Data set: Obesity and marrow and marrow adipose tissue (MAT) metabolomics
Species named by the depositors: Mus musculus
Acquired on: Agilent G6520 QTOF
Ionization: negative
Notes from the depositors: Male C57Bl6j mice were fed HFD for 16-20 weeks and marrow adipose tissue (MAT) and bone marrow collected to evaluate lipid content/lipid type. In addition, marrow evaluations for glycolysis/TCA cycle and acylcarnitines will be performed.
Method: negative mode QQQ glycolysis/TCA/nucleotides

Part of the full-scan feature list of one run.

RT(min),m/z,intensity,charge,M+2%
5.00,377.187,8.8e2,-,-
5.00,388.136,8.3e2,-,-
5.00,301.136,7.4e2,-,-
5.03,212.931,1.1e3,-,-
5.03,273.883,7.9e2,-,-
5.03,335.906,7.4e2,-,-
5.06,199.100,1.6e3,-,-
5.06,293.181,8.6e2,-,-
5.06,270.901,7.8e2,-,-
5.08,281.251,1.2e3,-,-
5.08,372.141,8.2e2,-,-
5.10,250.984,1.2e3,-,-
5.10,276.053,1.0e3,-,-
5.11,297.033,9.3e2,-,-
5.11,250.046,9.0e2,-,-
5.11,307.144,7.7e2,-,-
5.11,304.065,7.7e2,-,-
5.13,269.250,8.4e2,-,-
5.15,299.204,9.0e2,-,-
5.15,341.033,8.7e2,-,-
5.15,381.175,7.5e2,-,-
5.16,297.030,1.2e3,-,-
5.16,325.189,1.1e3,-,-
5.16,171.104,7.9e2,-,-
5.20,330.977,1.3e3,-,-
5.20,253.221,9.4e2,-,-
5.21,209.068,1.1e3,-,-
5.21,291.101,7.9e2,-,-
5.21,529.281,7.6e2,-,-
5.23,136.934,9.7e2,-,-
5.26,335.903,7.9e2,-,-
5.26,231.089,7.4e2,-,-
5.30,259.120,1.6e3,-,-
5.30,501.266,8.4e2,-,-
5.30,269.248,7.8e2,-,-
5.31,365.032,7.5e2,-,-
5.33,470.255,8.8e2,-,-
5.33,434.973,7.6e2,-,-
5.36,263.058,1.3e3,-,-
5.38,421.228,1.3e3,-,-
5.40,326.019,7.4e2,-,-
5.41,195.907,1.0e3,-,-
5.41,276.934,7.8e2,-,-
5.43,331.102,8.3e2,-,-
5.45,180.992,1.5e3,-,-
5.45,396.868,1.3e3,-,-
5.46,330.976,1.2e3,-,-
5.46,101.062,8.1e2,-,-
5.48,370.872,8.4e2,-,-
5.51,177.043,1.3e3,-,-
5.51,316.069,1.1e3,-,-
5.51,389.129,8.3e2,-,-
5.51,347.094,7.6e2,-,-
5.53,111.007,1.3e3,-,-
5.53,263.057,1.2e3,-,-
5.54,338.902,8.5e2,-,-
5.56,215.092,9.0e2,-,-
5.56,195.035,8.8e2,-,-
5.59,230.989,1.4e3,-,-
5.59,269.251,9.3e2,-,-
5.61,263.060,1.2e3,-,-
5.61,157.124,9.4e2,-,-
5.63,193.056,1.3e3,-,-
5.63,332.860,7.8e2,-,-
5.63,501.262,7.7e2,-,-
5.63,489.280,7.4e2,-,-
5.68,274.882,8.5e2,-,-
5.68,280.988,8.5e2,-,-
5.69,119.021,1.4e3,-,-
5.71,253.219,1.1e3,-,-
5.73,257.925,1.1e3,-,-
5.73,337.900,9.8e2,-,-
5.74,194.989,8.8e2,-,-
5.76,284.270,1.6e3,-,-
5.76,311.172,1.4e3,-,-
5.78,265.150,1.2e3,-,-
5.78,280.985,1.1e3,-,-
5.78,136.936,7.7e2,-,-
5.78,215.095,7.5e2,-,-
5.79,250.044,9.2e2,-,-
5.81,489.283,7.3e2,-,-
5.83,127.041,1.5e3,-,-
5.83,171.140,1.2e3,-,-
5.84,372.139,8.8e2,-,-
5.84,430.978,8.5e2,-,-
5.84,313.909,8.2e2,-,-
5.84,211.065,7.7e2,-,-
5.86,350.864,1.1e3,-,-
5.89,290.910,1.3e3,-,-
5.89,331.105,1.1e3,-,-
5.91,111.002,8.4e2,-,-
5.91,196.904,7.6e2,-,-
5.93,136.935,7.9e2,-,-
5.93,317.101,7.8e2,-,-
5.94,318.064,7.6e2,-,-
5.98,128.036,1.5e3,-,-
5.99,313.913,8.0e2,-,-
6.01,380.981,1.2e3,-,-
6.06,263.059,1.2e3,-,-
6.08,250.984,1.1e3,-,-
6.09,317.095,7.5e2,-,-
6.13,332.922,9.2e2,-,-
6.16,209.067,1.1e3,-,-
6.16,330.980,1.1e3,-,-
6.17,281.251,1.3e3,-,-
6.17,289.914,1.3e3,-,-
6.17,380.978,1.2e3,-,-
6.19,250.980,1.0e3,-,-
6.22,396.868,1.4e3,-,-
6.24,259.922,9.3e2,-,-
6.26,275.110,7.7e2,-,-
6.27,444.236,7.4e2,-,-
6.29,489.278,9.6e2,-,-
6.29,503.271,8.2e2,-,-
6.31,311.173,1.1e3,-,-
6.32,470.258,9.4e2,-,-
6.32,280.986,9.0e2,-,-
6.36,329.095,1.5e3,-,-
6.36,136.933,8.4e2,-,-
6.37,259.925,1.0e3,-,-
6.37,326.023,8.8e2,-,-
6.37,289.097,7.8e2,-,-
6.39,461.264,7.5e2,-,-
6.41,389.125,1.0e3,-,-
6.41,389.022,9.9e2,-,-
6.41,461.270,9.1e2,-,-
6.41,241.216,8.5e2,-,-
6.42,313.912,1.4e3,-,-
6.42,250.982,1.2e3,-,-
6.42,529.288,7.8e2,-,-
6.44,311.171,1.3e3,-,-
6.44,317.095,1.0e3,-,-
6.44,318.065,8.9e2,-,-
6.44,180.995,8.8e2,-,-
6.46,257.928,1.5e3,-,-
6.46,335.906,1.5e3,-,-
6.46,332.919,1.4e3,-,-
6.46,487.284,1.4e3,-,-
6.46,325.187,1.2e3,-,-
6.46,337.902,1.1e3,-,-
6.46,304.065,8.7e2,-,-
6.46,502.254,7.4e2,-,-
6.47,288.069,1.4e3,-,-
6.47,276.935,1.2e3,-,-
6.47,365.034,8.7e2,-,-
6.47,260.921,7.8e2,-,-
6.49,297.031,1.7e3,-,-
6.49,198.956,1.3e3,-,-
6.49,331.101,1.3e3,-,-
6.49,624.325,1.2e3,-,-
6.49,372.136,9.4e2,-,-
6.49,434.974,8.6e2,-,-
6.49,486.253,8.4e2,-,-
6.49,413.115,7.4e2,-,-
6.49,401.005,7.4e2,-,-
6.51,212.932,1.5e3,-,-
6.51,388.135,1.1e3,-,-
6.52,211.934,1.2e3,-,-
6.52,265.148,1.2e3,-,-
6.52,415.179,8.2e2,-,-
6.54,311.911,1.6e3,-,-
6.56,325.183,1.2e3,-,-
6.57,270.906,9.4e2,-,-
6.59,335.903,1.1e3,-,-
6.62,250.044,1.2e3,-,-
6.62,472.251,8.1e2,-,-
6.64,119.021,1.2e3,-,-
6.64,259.923,1.1e3,-,-
6.64,502.252,8.0e2,-,-
6.66,275.105,8.0e2,-,-
6.69,365.891,8.2e2,-,-
6.71,250.042,1.1e3,-,-
6.72,389.120,8.0e2,-,-
6.76,330.976,1.1e3,-,-
6.76,380.977,1.1e3,-,-
6.76,262.070,7.4e2,-,-
6.79,325.186,9.2e2,-,-
6.80,489.282,9.0e2,-,-
6.82,177.042,1.2e3,-,-
6.85,253.219,9.7e2,-,-
6.90,209.068,9.9e2,-,-
6.92,180.992,1.5e3,-,-
6.92,275.107,7.5e2,-,-
6.94,330.976,1.1e3,-,-
6.95,331.100,9.8e2,-,-
6.95,365.031,7.6e2,-,-
7.02,270.899,9.4e2,-,-
7.04,297.031,1.3e3,-,-
7.05,461.274,8.5e2,-,-
7.05,370.872,7.5e2,-,-
7.09,338.900,8.0e2,-,-
7.10,487.281,1.1e3,-,-
7.12,250.044,1.1e3,-,-
7.14,461.268,7.6e2,-,-
7.15,440.874,7.7e2,-,-
7.17,291.099,7.5e2,-,-
7.20,177.042,1.1e3,-,-
7.20,262.064,1.0e3,-,-
7.20,251.037,7.5e2,-,-
7.22,326.026,9.6e2,-,-
